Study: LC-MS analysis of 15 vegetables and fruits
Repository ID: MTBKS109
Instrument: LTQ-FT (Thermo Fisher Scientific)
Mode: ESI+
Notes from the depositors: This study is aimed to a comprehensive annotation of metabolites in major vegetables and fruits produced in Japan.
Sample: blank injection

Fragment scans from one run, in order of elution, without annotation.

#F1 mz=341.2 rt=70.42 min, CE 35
msms = [(325.2, 100), (307.2, 4)]

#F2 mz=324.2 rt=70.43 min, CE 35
msms = [(268.1, 100), (212.1, 3)]

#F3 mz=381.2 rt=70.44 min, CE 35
msms = [(363.2, 100), (308.3, 40), (339.8, 6), (322.7, 6), (321.1, 5), (349.3, 4), (353.1, 4), (345.2, 4), (364.3, 3), (209.1, 3), (335.1, 2), (255.4, 2), (307.0, 2), (336.3, 2), (337.3, 2), (277.1, 2)]

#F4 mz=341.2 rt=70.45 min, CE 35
msms = [(325.2, 100), (307.3, 2)]

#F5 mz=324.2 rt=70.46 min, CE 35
msms = [(268.1, 100), (212.1, 3)]

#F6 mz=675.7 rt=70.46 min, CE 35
msms = [(657.3, 100), (629.2, 39), (661.3, 37), (640.8, 36), (620.8, 25), (491.3, 21), (465.4, 19), (675.6, 18), (443.2, 16), (630.4, 16), (658.5, 16), (404.2, 15), (483.1, 15), (637.3, 14), (647.3, 13), (497.2, 12), (534.8, 12), (577.7, 11), (365.2, 11), (632.5, 10), (407.4, 9), (381.5, 8), (589.1, 8), (557.5, 8), (399.0, 6), (235.2, 6), (603.7, 6), (555.6, 6), (384.9, 5), (494.0, 5), (568.4, 4)]

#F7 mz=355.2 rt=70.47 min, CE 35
msms = [(337.2, 100), (313.8, 40), (331.4, 6), (327.2, 4), (295.5, 3), (319.3, 3), (267.0, 3), (225.1, 2), (261.1, 2)]

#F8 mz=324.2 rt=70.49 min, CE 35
msms = [(268.1, 100), (212.1, 3)]

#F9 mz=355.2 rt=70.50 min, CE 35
msms = [(337.2, 100), (313.7, 41), (319.2, 6), (309.2, 6), (331.9, 5), (243.2, 4), (327.0, 3), (267.1, 3), (331.0, 3), (261.3, 2), (282.2, 2), (240.8, 2), (255.1, 2)]

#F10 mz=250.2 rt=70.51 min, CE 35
msms = [(209.0, 100), (174.0, 66), (173.1, 56), (226.7, 26), (206.1, 26), (115.8, 26), (232.2, 25), (221.7, 23), (114.9, 18), (136.0, 16), (193.9, 14), (236.0, 13), (180.1, 12), (176.1, 12), (229.0, 11), (204.1, 10), (152.1, 8), (190.1, 7), (116.9, 6), (177.4, 6), (148.2, 5), (101.8, 4), (134.9, 4), (229.9, 4), (80.7, 4), (93.0, 4), (100.9, 4), (105.0, 3), (138.1, 3), (192.1, 3), (133.8, 3), (118.1, 3), (128.1, 3), (131.1, 3), (235.0, 2), (150.1, 2)]

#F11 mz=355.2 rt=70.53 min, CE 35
msms = [(337.2, 100), (313.8, 44), (331.6, 7), (319.3, 6), (261.3, 4), (243.3, 3), (327.4, 3), (225.0, 3), (267.2, 3), (297.1, 3), (309.1, 3), (186.9, 2), (338.3, 2)]

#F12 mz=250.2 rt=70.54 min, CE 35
msms = [(209.0, 100), (174.1, 73), (232.2, 44), (240.7, 32), (115.0, 29), (116.0, 24), (226.9, 21), (221.6, 19), (173.3, 18), (124.0, 18), (204.1, 18), (179.9, 17), (220.1, 16), (235.0, 14), (166.4, 13), (192.0, 12), (135.9, 12), (193.9, 11), (208.3, 11), (189.3, 11), (213.5, 10), (222.2, 9), (133.3, 9), (177.0, 7), (114.1, 6), (233.0, 6), (147.8, 6), (236.8, 6), (113.0, 5), (153.0, 5), (157.9, 4), (190.1, 4), (108.9, 4), (165.7, 4), (196.1, 4), (119.1, 4)]

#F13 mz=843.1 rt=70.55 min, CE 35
msms = [(828.6, 100), (797.3, 65), (420.2, 65), (484.9, 59), (427.2, 45), (806.7, 26), (824.7, 24), (545.4, 23), (718.1, 16), (842.8, 14), (313.8, 13), (371.1, 13), (254.9, 13), (696.2, 13), (279.2, 10)]

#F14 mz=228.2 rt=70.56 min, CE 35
msms = [(193.0, 100), (211.0, 76), (175.0, 61), (210.1, 45), (94.9, 5), (150.9, 5), (96.9, 5), (109.0, 5), (133.0, 3), (129.0, 3), (147.1, 3), (135.0, 2)]

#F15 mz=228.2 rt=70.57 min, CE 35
msms = [(194.1, 100), (212.1, 68), (211.2, 63), (176.0, 58), (193.2, 6), (152.0, 5), (98.0, 2), (109.0, 2), (97.0, 2), (148.1, 2), (94.9, 2)]

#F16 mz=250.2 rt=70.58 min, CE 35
msms = [(209.0, 100), (174.0, 83), (173.0, 48), (232.1, 29), (221.9, 26), (191.7, 16), (114.9, 15), (188.2, 13), (194.1, 10), (226.8, 10), (216.3, 9), (118.0, 9), (209.9, 8), (193.1, 8), (229.1, 8), (101.7, 8), (204.0, 7), (136.3, 6), (92.8, 6), (227.7, 6), (148.0, 6), (175.9, 6), (115.8, 5), (217.2, 5), (138.2, 5), (160.2, 5), (220.2, 5), (215.4, 5), (206.0, 5), (137.2, 5), (168.1, 3), (116.8, 3), (146.2, 3), (150.1, 3), (179.1, 3), (139.1, 3)]

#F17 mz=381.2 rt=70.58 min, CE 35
msms = [(363.3, 100), (308.4, 48), (362.7, 8), (335.2, 6), (307.5, 4), (364.0, 4), (321.3, 4), (293.0, 3), (287.3, 3), (239.0, 2), (279.2, 2), (345.4, 2), (366.0, 2), (323.2, 2), (211.0, 2)]

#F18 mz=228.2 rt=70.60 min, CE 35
msms = [(193.1, 100), (211.1, 65), (175.1, 59), (210.2, 46), (108.9, 5), (94.9, 4), (151.0, 4), (96.9, 4), (129.0, 3), (118.9, 3), (147.0, 3), (133.0, 2), (155.0, 2)]

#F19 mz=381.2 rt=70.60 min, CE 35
msms = [(363.3, 100), (308.3, 50), (353.1, 5), (364.2, 5), (335.2, 5), (323.3, 5), (339.4, 5), (237.2, 4), (321.2, 3), (346.1, 3), (340.3, 3), (307.4, 3), (305.3, 3), (337.3, 3), (223.2, 2), (349.4, 2), (255.1, 2), (338.3, 2), (253.2, 2), (283.1, 2)]

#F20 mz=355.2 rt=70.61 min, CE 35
msms = [(339.2, 100), (315.9, 7), (321.2, 7), (348.4, 5), (245.2, 4), (189.0, 3), (185.0, 2), (263.2, 2), (197.2, 2), (333.6, 2), (283.4, 2)]

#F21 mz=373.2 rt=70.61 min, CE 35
msms = [(355.2, 100), (337.2, 24), (326.8, 22), (281.2, 10), (364.9, 8), (279.2, 8), (331.5, 7), (334.8, 6), (257.0, 6), (329.3, 5), (325.0, 5), (313.1, 4), (299.1, 4), (195.1, 4), (241.1, 3), (197.1, 3), (165.2, 3), (338.2, 3), (265.1, 3), (225.4, 3), (209.1, 3), (318.2, 3), (357.1, 3), (204.9, 3), (175.0, 3), (267.1, 3), (320.1, 3), (137.1, 3), (285.5, 3), (227.9, 3), (177.0, 2), (239.3, 2), (332.2, 2), (317.0, 2), (207.0, 2), (363.7, 2)]

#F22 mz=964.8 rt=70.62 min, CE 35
msms = [(802.2, 100), (927.6, 68), (949.8, 40), (820.9, 35), (829.5, 17), (964.8, 17), (946.4, 16)]

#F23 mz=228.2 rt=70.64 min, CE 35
msms = [(193.1, 100), (211.1, 67), (175.0, 64), (210.2, 46), (109.0, 5), (95.0, 4), (97.0, 4), (151.0, 4), (147.0, 3), (119.0, 2), (128.9, 2), (155.0, 2), (135.1, 2), (110.9, 2)]

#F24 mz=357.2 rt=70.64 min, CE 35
msms = [(339.3, 100), (321.1, 10), (315.8, 7), (263.2, 4), (325.4, 3), (269.1, 3), (213.2, 3), (334.0, 2)]

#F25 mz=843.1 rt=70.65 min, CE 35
msms = [(510.5, 100), (824.3, 56), (843.2, 38), (616.3, 28), (323.1, 26), (799.9, 15), (561.0, 13), (636.0, 12), (262.0, 12), (563.0, 8)]

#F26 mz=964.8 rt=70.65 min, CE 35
msms = [(919.3, 100), (930.3, 64), (567.5, 52), (905.9, 50), (926.9, 49), (947.4, 48), (941.0, 48), (945.4, 46), (946.3, 42), (964.8, 37), (624.3, 32), (921.6, 31), (646.9, 27), (948.6, 18), (890.7, 17)]

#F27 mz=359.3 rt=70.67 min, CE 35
msms = [(341.3, 100), (323.3, 12), (318.1, 9), (251.1, 8), (265.1, 4), (233.1, 3), (315.4, 3), (313.3, 3), (239.4, 2), (344.2, 2), (310.1, 2), (342.5, 2)]

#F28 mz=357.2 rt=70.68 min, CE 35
msms = [(339.3, 100), (321.4, 5), (316.0, 4), (245.1, 4)]

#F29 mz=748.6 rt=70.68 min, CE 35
msms = [(730.0, 100), (711.6, 46), (748.7, 27), (638.5, 26), (732.6, 24), (702.2, 22), (716.4, 20), (661.5, 15), (458.4, 13), (704.1, 12), (243.2, 12), (705.5, 12), (674.6, 11), (731.0, 10), (285.4, 10), (691.1, 10), (566.1, 8), (625.8, 6), (521.3, 6), (731.6, 6), (532.7, 5), (689.6, 5), (617.9, 4), (283.4, 4)]

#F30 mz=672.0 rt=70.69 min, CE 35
msms = [(653.5, 100), (455.1, 74), (311.2, 49), (625.7, 47), (625.1, 47), (644.2, 39), (559.2, 39), (611.6, 25), (513.0, 24), (415.2, 23), (473.3, 22), (495.3, 21), (623.3, 21), (627.8, 21), (555.4, 21), (411.2, 20), (379.4, 19), (219.2, 19), (603.2, 17), (550.8, 17), (579.5, 16), (520.8, 16), (630.5, 15), (649.9, 15), (336.4, 15), (654.3, 15), (386.9, 14), (444.7, 14), (584.6, 14), (237.2, 13), (403.6, 13), (636.5, 12), (639.2, 10), (635.3, 9), (574.5, 9), (567.5, 9)]

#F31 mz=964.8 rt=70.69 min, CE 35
msms = [(873.6, 100), (397.1, 70), (928.2, 46), (625.6, 40), (946.7, 35), (920.0, 34), (942.8, 16), (965.1, 14)]

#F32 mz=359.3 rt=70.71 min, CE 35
msms = [(341.2, 100), (251.3, 12), (323.3, 12), (313.2, 7), (318.2, 6), (344.3, 4), (247.3, 4), (339.3, 4), (135.1, 3), (310.4, 3), (317.1, 3), (342.2, 2), (315.3, 2), (268.8, 2), (108.8, 2), (267.1, 2), (201.1, 2), (350.5, 2), (276.2, 2)]

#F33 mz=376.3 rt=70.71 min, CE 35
msms = [(359.2, 100), (358.2, 98), (341.3, 76), (305.3, 51), (326.9, 44), (334.9, 39), (340.5, 36), (308.4, 19), (207.1, 18), (332.6, 17), (346.0, 16), (309.3, 13), (376.1, 13), (292.3, 11), (264.2, 11), (364.3, 11), (314.7, 11), (293.2, 10), (127.0, 10), (356.5, 9), (230.1, 9), (297.1, 8), (344.8, 8), (317.2, 8), (132.9, 8), (109.0, 8), (325.7, 8), (177.2, 8), (331.6, 7), (113.4, 7), (106.9, 7), (152.9, 6), (201.2, 6), (250.2, 6), (234.2, 6), (240.2, 6)]

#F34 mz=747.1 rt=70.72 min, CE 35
msms = [(688.3, 100), (728.5, 90), (524.1, 87), (677.5, 78), (588.3, 73), (729.3, 68), (715.2, 68), (568.9, 60), (392.3, 57), (605.2, 56), (617.1, 56), (711.1, 54), (587.0, 54), (650.0, 49), (403.0, 47), (615.4, 45), (659.3, 44), (376.1, 39), (701.6, 34), (479.1, 33), (533.6, 31), (695.4, 30), (702.5, 29), (700.5, 28), (611.3, 27), (687.1, 27), (308.3, 26), (692.2, 26), (547.5, 25), (746.7, 23), (631.5, 19), (578.6, 19), (313.3, 18), (635.3, 16), (519.2, 16), (629.6, 16)]

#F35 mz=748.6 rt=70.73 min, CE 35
msms = [(714.9, 100), (731.3, 73), (460.8, 61), (483.5, 60), (664.6, 45), (398.4, 45), (331.3, 45), (713.2, 39), (748.4, 37), (745.6, 35), (552.7, 34), (586.5, 31), (646.3, 31), (587.5, 31), (691.0, 30), (520.8, 30), (687.6, 29), (688.3, 28), (421.3, 24), (448.4, 23), (393.9, 18)]

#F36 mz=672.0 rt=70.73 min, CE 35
msms = [(635.3, 100), (636.3, 85), (342.1, 68), (654.4, 63), (609.3, 51), (309.2, 45), (663.7, 43), (391.5, 41), (325.2, 39), (265.3, 37), (531.6, 37), (513.3, 35), (650.8, 35), (415.4, 35), (454.9, 33), (528.8, 32), (643.2, 32), (497.1, 32), (379.3, 30), (367.1, 30), (653.4, 28), (613.0, 27), (473.5, 27), (457.2, 22), (535.6, 22), (335.2, 22), (512.5, 20), (537.2, 20), (442.9, 19), (455.5, 18), (520.4, 17), (271.2, 17), (353.2, 17), (408.4, 16), (627.5, 15), (608.1, 15)]

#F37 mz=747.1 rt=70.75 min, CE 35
msms = [(477.3, 100), (493.5, 93), (672.6, 93), (325.2, 90), (367.4, 87), (349.6, 86), (704.0, 80), (702.7, 72), (728.6, 70), (380.0, 69), (658.6, 67), (712.8, 66), (715.5, 62), (554.3, 58), (727.6, 58), (729.4, 58), (279.1, 57), (361.2, 55), (433.4, 54), (701.6, 50), (370.2, 48), (454.9, 48), (286.0, 48), (736.9, 48), (694.7, 41), (308.1, 39), (666.2, 38), (445.0, 33), (291.5, 30), (309.0, 25), (710.0, 25), (683.0, 23), (435.3, 21)]

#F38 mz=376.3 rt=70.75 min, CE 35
msms = [(358.1, 100), (341.2, 97), (359.0, 68), (305.3, 42), (334.6, 28), (331.1, 18), (348.4, 16), (339.9, 15), (264.7, 15), (219.1, 14), (291.4, 14), (244.3, 14), (308.3, 13), (346.1, 11), (313.1, 11), (359.6, 11), (345.2, 11), (108.8, 11), (186.9, 11), (242.5, 10), (312.3, 10), (309.4, 9), (236.2, 9), (181.1, 9), (318.8, 8), (195.1, 7), (327.0, 7), (330.5, 7), (322.4, 7), (250.0, 7), (258.9, 6), (150.8, 6), (209.1, 6), (166.8, 6), (110.8, 6), (255.0, 6)]

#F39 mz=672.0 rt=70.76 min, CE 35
msms = [(654.9, 100), (455.3, 82), (555.5, 71), (653.2, 57), (626.8, 55), (625.7, 53), (540.5, 53), (438.4, 41), (530.5, 36), (413.4, 36), (654.1, 34), (271.1, 31), (513.4, 30), (644.5, 29), (635.4, 29), (407.3, 27), (425.0, 26), (381.1, 26), (442.6, 25), (444.0, 25), (636.4, 24), (440.2, 23), (471.0, 22), (340.1, 22), (524.7, 20), (671.7, 20), (503.7, 19), (371.4, 17), (351.1, 16), (411.1, 16), (331.4, 16), (349.3, 15), (419.4, 15), (543.5, 14), (295.3, 13), (412.2, 13)]

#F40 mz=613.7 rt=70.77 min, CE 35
msms = [(595.4, 100), (349.3, 98), (415.2, 93), (305.4, 78), (306.8, 75), (596.3, 71), (540.5, 68), (307.5, 65), (567.5, 63), (309.3, 57), (585.9, 46), (308.6, 40), (577.3, 39), (522.3, 39), (613.4, 37), (455.0, 32), (399.0, 30), (424.1, 28), (439.2, 26), (283.1, 25), (553.3, 25), (396.5, 23), (498.5, 21), (196.9, 21), (413.4, 20), (235.0, 20), (569.1, 20), (325.0, 19), (453.5, 19), (568.1, 19), (354.9, 19), (199.3, 18), (572.5, 18), (323.2, 18), (473.2, 16), (583.6, 16)]
